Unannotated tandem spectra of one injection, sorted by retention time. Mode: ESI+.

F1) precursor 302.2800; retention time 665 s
90.062 3
103.095 6
104.097 17
131.115 12
132.090 50
141.127 3
150.100 4
155.174 4
158.167 6
159.191 3
165.193 2
173.172 11
176.152 5
183.167 19
189.147 2
201.162 83
202.144 35
207.167 5
219.142 3
220.214 3
225.287 4
228.241 7
246.246 12
284.122 7
285.252 100

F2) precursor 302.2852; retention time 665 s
90.090 2
103.112 9
104.110 28
115.111 3
129.133 2
131.128 21
132.123 84
150.150 7
155.147 6
158.170 11
159.121 4
165.170 3
173.147 13
176.177 9
183.178 24
184.219 3
201.195 100
202.169 41
207.158 6
219.195 4
220.229 6
225.239 4
228.261 10
246.297 20
258.320 3
284.318 7
285.268 95
285.898 3

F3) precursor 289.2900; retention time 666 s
88.102 40
89.107 4
102.123 21
106.119 100
107.104 11
226.273 2
245.270 3
271.327 50

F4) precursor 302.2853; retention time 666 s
103.127 10
104.140 30
115.124 3
122.130 2
129.067 2
131.143 22
132.154 89
141.171 4
155.173 5
157.136 2
158.178 13
159.174 3
173.219 14
176.194 9
183.165 22
184.179 2
201.207 100
202.211 39
207.182 5
219.188 5
220.272 4
225.234 3
258.261 3
284.322 8
285.287 83

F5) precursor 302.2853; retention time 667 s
90.106 4
99.126 2
103.100 14
104.110 34
115.107 4
116.138 2
127.115 3
129.125 3
131.158 20
132.118 89
141.134 4
150.151 8
155.134 4
158.174 11
159.175 4
170.206 3
173.167 12
176.184 7
183.174 22
201.170 100
202.185 40
219.190 4
228.267 8
258.141 4
284.308 10
285.278 79

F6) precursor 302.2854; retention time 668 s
90.055 3
103.088 12
104.094 31
115.109 4
122.092 2
129.171 2
131.097 20
132.107 93
141.158 4
150.120 7
155.151 5
158.165 16
159.145 3
173.139 13
176.163 11
183.154 19
201.171 100
202.147 44
207.191 4
219.131 5
220.226 5
225.259 2
228.251 9
246.281 19
258.322 4
285.253 81

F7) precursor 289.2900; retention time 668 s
88.124 36
89.112 3
102.127 17
106.123 100
107.112 10
245.285 3
271.341 44

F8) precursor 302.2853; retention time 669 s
90.067 4
99.129 2
101.091 2
103.104 11
104.097 29
115.133 4
122.117 2
127.163 3
131.122 21
132.129 84
141.172 4
150.110 6
155.144 5
158.130 12
159.130 3
173.153 13
183.164 24
184.233 2
201.188 100
202.160 45
207.187 4
219.159 3
220.157 6
228.246 9
246.295 18
258.190 4
285.252 69

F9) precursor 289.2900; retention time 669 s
88.116 36
106.114 100
107.130 11
271.339 54

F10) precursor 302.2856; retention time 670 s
103.105 10
104.122 30
115.124 4
131.134 20
132.111 89
150.113 8
155.202 5
158.174 11
159.098 3
173.150 12
176.197 9
183.181 23
201.185 100
202.156 44
207.229 3
219.132 3
220.213 5
228.274 10
246.277 14
285.285 64
285.932 2

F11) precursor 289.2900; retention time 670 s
105.127 3
107.145 100
116.141 2
188.179 3
225.022 2
246.205 3
257.176 4
272.318 2
279.833 2

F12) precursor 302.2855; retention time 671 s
90.101 4
103.122 11
104.130 29
115.121 3
129.118 2
131.131 21
132.124 89
141.146 5
150.126 8
155.147 5
158.155 12
159.129 3
170.219 2
173.170 13
176.143 10
183.158 23
184.121 2
201.166 100
202.151 43
207.233 3
219.171 4
220.220 5
225.156 2
228.225 9
240.283 4
246.272 19
284.305 9
285.260 63

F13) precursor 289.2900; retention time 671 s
88.111 42
106.130 100
107.124 5
271.324 24

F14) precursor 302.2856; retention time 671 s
90.104 3
103.140 11
104.097 23
115.119 4
127.165 2
131.157 20
132.131 82
150.144 6
155.104 5
158.168 12
159.156 5
173.189 12
176.167 9
183.170 21
201.176 100
202.183 43
207.265 3
219.219 4
220.243 4
228.274 9
240.302 3
258.302 3
285.307 49

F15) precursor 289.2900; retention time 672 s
88.117 41
89.109 2
106.113 100
107.099 5
271.327 26

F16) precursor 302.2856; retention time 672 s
104.131 33
115.097 3
116.124 3
129.099 2
131.127 21
132.117 85
141.152 4
150.152 7
155.172 5
157.131 2
158.150 11
173.142 13
176.168 9
183.181 22
201.168 100
202.178 45
207.146 2
219.145 3
220.206 5
228.259 9
258.255 2
285.299 43

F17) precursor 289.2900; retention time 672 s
89.107 3
102.139 22
106.136 100
107.130 8
245.302 3
271.334 46

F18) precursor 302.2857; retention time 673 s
90.070 4
103.114 11
104.095 28
131.128 21
132.107 83
141.146 4
150.122 7
155.126 5
158.158 12
173.142 15
176.173 9
183.198 21
201.186 100
202.163 40
207.240 2
219.184 4
220.212 5
258.286 3
284.355 6
285.269 45

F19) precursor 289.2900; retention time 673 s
106.138 100
107.102 6

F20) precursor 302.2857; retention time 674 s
89.074 2
90.064 4
103.124 11
104.098 30
115.113 4
116.117 3
129.107 3
131.120 20
132.121 88
150.138 9
155.166 5
158.173 13
170.220 3
173.176 12
176.152 9
183.183 23
184.216 2
201.146 100
202.155 44
219.133 3
220.215 5
228.261 10
246.288 15
284.285 6
285.249 37

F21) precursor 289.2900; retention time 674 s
88.118 91
89.117 6
107.133 15
226.288 8
227.220 2
244.310 35
245.304 6
271.317 100

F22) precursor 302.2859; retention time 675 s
90.082 4
99.076 2
103.112 10
104.120 28
115.113 4
116.124 2
129.100 3
131.151 19
132.137 83
141.163 3
150.089 8
155.163 4
158.174 13
159.175 3
176.194 9
183.166 22
201.173 100
202.157 35
207.229 2
219.142 3
220.216 4
228.262 9
258.247 2
285.280 28

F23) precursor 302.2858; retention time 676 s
99.095 2
103.107 11
104.107 30
115.116 4
116.127 2
129.083 2
131.152 22
132.117 87
141.118 4
150.130 6
155.122 4
158.191 14
159.132 3
173.138 13
176.169 9
183.190 22
201.176 100
202.174 40
219.170 3
220.231 4
228.239 8
246.260 19
258.247 3
285.273 26

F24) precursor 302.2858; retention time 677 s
90.056 4
103.079 12
104.084 31
115.106 3
116.129 3
129.144 3
131.117 23
132.118 89
141.167 4
150.157 8
155.164 6
157.101 2
158.160 13
170.191 3
173.154 12
176.142 10
183.157 24
201.155 100
202.135 41
207.210 2
219.215 4
220.203 5
228.248 10
240.284 2
246.291 17
258.229 2
284.341 4
285.241 24

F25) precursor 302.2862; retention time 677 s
90.073 4
99.106 2
103.112 13
104.111 32
115.095 3
116.120 4
131.144 23
132.108 95
141.119 5
155.142 6
158.157 13
159.158 3
173.112 14
176.150 9
183.173 21
201.135 100
202.135 42
219.140 4
220.171 4
228.236 9
246.301 18
258.234 3
285.242 23

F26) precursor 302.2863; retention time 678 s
90.081 4
103.127 12
104.126 32
115.095 3
122.095 2
131.121 26
132.112 100
150.108 8
155.155 4
158.139 15
159.148 3
173.122 11
176.149 11
183.153 22
184.172 2
201.164 95
202.189 41
219.195 3
220.210 4
228.276 10
258.246 3
285.278 17

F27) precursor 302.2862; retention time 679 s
90.062 4
103.084 15
104.099 32
115.086 3
116.143 3
122.120 2
129.063 2
131.156 26
132.115 100
141.141 3
150.122 10
155.172 5
157.132 2
158.155 17
159.117 3
173.162 11
176.154 11
183.177 19
184.121 2
201.182 87
202.129 39
219.141 4
220.225 5
228.226 7
246.306 15
258.288 3
284.350 7
285.280 12

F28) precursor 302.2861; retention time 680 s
90.069 4
103.130 15
104.130 35
115.157 4
116.143 2
122.120 3
131.123 27
132.102 100
141.185 4
150.132 9
155.153 4
158.152 16
159.200 3
170.191 4
173.143 11
176.153 13
183.128 19
201.136 80
202.153 37
219.124 2
220.170 5
228.282 8
240.241 2
246.301 15
258.301 3
284.323 7
285.265 6

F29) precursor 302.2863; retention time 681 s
90.099 4
103.135 13
104.114 33
115.093 4
116.089 3
131.132 27
132.101 100
141.131 3
150.120 7
155.166 4
158.164 15
159.205 2
170.194 4
173.211 10
176.181 14
183.168 18
201.144 75
202.155 33
214.221 2
219.140 3
220.237 3
228.245 8
246.254 13
258.229 4
284.357 12
285.331 6

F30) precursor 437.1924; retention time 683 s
243.191 4
259.177 3
303.223 100
304.258 3
377.257 5
391.245 4
392.394 2
405.359 4
407.250 9
409.332 2
419.326 10
420.392 2

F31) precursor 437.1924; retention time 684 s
243.150 3
259.155 3
303.212 100
304.203 5
377.311 4
391.272 3
392.384 2
405.044 6
407.235 11
409.260 2
419.319 10
420.355 3

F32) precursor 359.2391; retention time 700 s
167.139 3
185.200 16
202.191 3
235.172 3
247.070 5
248.259 3
269.270 3
271.220 3
275.217 4
285.209 7
295.346 4
297.298 3
299.090 100
303.332 12
309.252 8
312.331 3
313.255 14
314.328 7
315.293 15
317.294 3
326.092 4
327.320 39
329.199 5
331.378 6
339.086 4
341.339 63
343.227 7
345.402 6

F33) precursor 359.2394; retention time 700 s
161.142 3
167.195 5
185.127 28
208.936 5
231.264 3
237.195 3
247.238 5
261.310 3
262.327 6
269.298 6
272.871 3
275.294 3
285.184 4
299.106 100
300.030 4
301.105 5
303.311 17
312.383 7
313.353 12
315.322 15
316.182 3
317.232 5
323.390 4
327.286 44
331.385 5
341.337 65
343.304 4
345.240 3

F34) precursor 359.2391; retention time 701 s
167.191 3
173.117 4
185.140 36
196.160 3
243.296 4
244.165 5
247.231 3
249.278 4
269.254 3
271.247 5
275.144 4
285.170 7
299.082 100
303.334 8
309.369 3
313.173 11
314.329 10
315.333 15
316.182 3
317.273 3
323.378 5
327.241 35
339.250 12
341.375 56
342.274 4
343.345 5
345.294 5
349.933 4

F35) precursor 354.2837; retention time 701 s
103.075 100
175.105 80
337.348 21

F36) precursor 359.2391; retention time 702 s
136.016 5
185.131 40
197.207 4
220.148 3
226.244 4
237.153 4
240.299 4
245.287 5
261.226 6
275.244 3
276.148 4
284.137 3
285.232 5
299.025 100
303.259 6
313.297 12
314.371 13
315.229 6
323.388 7
327.293 45
329.288 4
330.349 8
340.694 31
341.399 48
342.317 6
344.342 4
351.028 4
356.241 3

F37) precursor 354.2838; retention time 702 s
103.105 100
175.150 83
337.332 22

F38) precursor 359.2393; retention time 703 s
149.150 3
185.133 27
209.003 4
213.216 3
215.129 3
221.041 2
247.193 3
257.103 2
261.247 2
263.160 2
269.247 4
283.198 3
285.171 9
297.341 5
299.169 100
301.363 3
303.221 9
309.324 5
312.306 3
313.188 13
315.185 16
316.319 5
327.276 18
329.183 5
331.362 4
340.673 26
341.346 32
343.085 4

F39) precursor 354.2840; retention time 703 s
103.091 100
175.075 81
337.179 25

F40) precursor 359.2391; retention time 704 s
167.205 3
185.103 41
201.023 4
215.193 4
216.269 4
237.210 3
247.296 4
248.242 3
259.286 3
285.214 9
297.363 6
299.084 100
301.108 4
303.158 10
309.306 7
313.223 10
315.320 9
317.160 4
323.297 3
327.248 34
328.756 7
330.399 3
331.378 3
341.346 42
342.405 4
350.861 3

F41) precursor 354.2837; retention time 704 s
103.112 100
175.140 86
337.207 24

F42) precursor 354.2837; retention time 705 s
103.104 100
175.089 82
337.350 21

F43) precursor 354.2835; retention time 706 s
103.081 100
175.092 84
337.306 22

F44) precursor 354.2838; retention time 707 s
103.098 100
175.086 80
336.405 4
337.309 22

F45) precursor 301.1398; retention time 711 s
104.097 4
161.079 5
170.982 11
189.087 5
201.119 4
217.186 7
227.145 5
239.199 5
240.233 5
241.227 10
242.154 4
243.195 6
245.099 100
255.193 34
256.240 16
257.194 27
258.229 14
265.069 4
269.018 44
270.126 5
271.177 16
272.207 14
273.174 14
282.322 7
283.212 49
285.345 9
286.249 4
287.074 5

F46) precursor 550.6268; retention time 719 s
296.694 3
299.198 100
300.667 3

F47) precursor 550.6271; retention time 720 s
296.955 5
298.378 17
299.014 100

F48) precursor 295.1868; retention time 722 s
183.055 58
219.077 5
223.137 5
232.890 100
233.885 3
237.163 4
241.166 3
249.257 3
251.111 7
252.184 5
253.254 3
259.301 5
262.286 3
263.274 16
264.275 6
265.184 12
266.237 3
267.231 8
277.311 50
279.336 2
280.286 3

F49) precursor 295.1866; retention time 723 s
161.210 2
165.176 4
183.074 66
199.168 2
202.887 3
219.078 6
221.269 5
223.159 3
232.914 100
233.929 3
236.253 2
237.294 5
238.231 3
245.310 5
249.286 4
251.057 11
252.154 8
259.214 5
262.242 3
263.258 18
265.134 10
266.260 3
267.238 4
277.219 43
278.307 3

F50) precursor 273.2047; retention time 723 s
111.086 4
129.095 6
143.075 75
161.091 100
215.197 3
227.173 2
228.159 4
229.170 2
230.139 3
241.214 17
255.288 3

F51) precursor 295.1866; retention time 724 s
151.099 3
160.992 3
171.186 4
183.049 76
211.171 4
219.083 4
222.901 4
232.869 100
234.021 9
237.225 3
238.239 4
249.246 3
250.162 5
251.114 7
252.240 6
254.063 2
259.211 4
263.260 13
264.325 7
265.138 10
266.149 3
267.194 5
279.228 3
280.300 7

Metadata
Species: Homo sapiens
MS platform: LTQ Orbitrap Velos (Thermo Scientific)
Study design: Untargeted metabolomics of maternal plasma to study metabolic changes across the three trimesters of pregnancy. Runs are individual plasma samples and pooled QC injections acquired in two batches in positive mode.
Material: maternal plasma
Title: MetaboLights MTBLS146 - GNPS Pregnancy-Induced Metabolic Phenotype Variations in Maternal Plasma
